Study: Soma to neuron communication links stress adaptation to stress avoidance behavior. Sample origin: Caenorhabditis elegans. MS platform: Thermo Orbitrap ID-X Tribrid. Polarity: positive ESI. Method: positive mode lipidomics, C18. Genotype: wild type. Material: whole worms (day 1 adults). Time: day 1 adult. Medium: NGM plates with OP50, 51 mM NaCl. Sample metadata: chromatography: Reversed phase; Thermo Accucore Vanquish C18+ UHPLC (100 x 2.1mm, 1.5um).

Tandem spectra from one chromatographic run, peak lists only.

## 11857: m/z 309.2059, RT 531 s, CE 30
59.2855  87; 75.6315  86; 99.1412  100; 222.7754  74

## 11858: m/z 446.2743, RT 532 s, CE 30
61.1241  84; 90.6659  92; 113.1905  86; 120.4924  100

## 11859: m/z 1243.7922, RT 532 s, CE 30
155.9093  96; 344.3688  97; 399.8923  92; 479.9915  95; 536.0490  91; 793.0489  100; 852.2123  95

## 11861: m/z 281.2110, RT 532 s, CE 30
50.0668  100; 53.5628  95; 55.2205  84; 64.1773  90

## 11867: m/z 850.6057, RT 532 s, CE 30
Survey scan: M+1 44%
184.0730  100; 792.5528  5

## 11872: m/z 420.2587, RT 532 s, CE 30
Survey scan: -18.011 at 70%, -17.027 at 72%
62.1863  100; 80.4850  97; 85.7570  86; 100.7850  95; 121.3899  97; 121.4955  85

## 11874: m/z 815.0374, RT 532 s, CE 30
86.0963  25; 146.9817  71; 184.0732  5; 325.2735  8; 487.2229  5; 609.4872  10; 631.4695  100; 632.4729  45; 755.4613  29; 756.4646  14

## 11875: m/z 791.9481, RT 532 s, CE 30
184.0733  100

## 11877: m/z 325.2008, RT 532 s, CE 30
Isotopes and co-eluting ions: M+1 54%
50.2909  74; 97.5824  100; 108.4138  84; 120.0125  90; 154.4196  99; 202.0319  82

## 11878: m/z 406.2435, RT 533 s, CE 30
61.0310  96; 77.9148  96; 80.9849  99; 244.8161  96; 280.9469  100; 347.0211  98; 381.8547  92

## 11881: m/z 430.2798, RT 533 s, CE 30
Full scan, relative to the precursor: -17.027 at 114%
166.8322  100; 219.6522  91; 276.3796  99

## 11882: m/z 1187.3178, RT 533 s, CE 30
125.9709  10; 146.9826  20; 184.0732  100; 185.0768  12; 238.7289  10; 450.9377  11; 524.3084  13; 721.4076  10
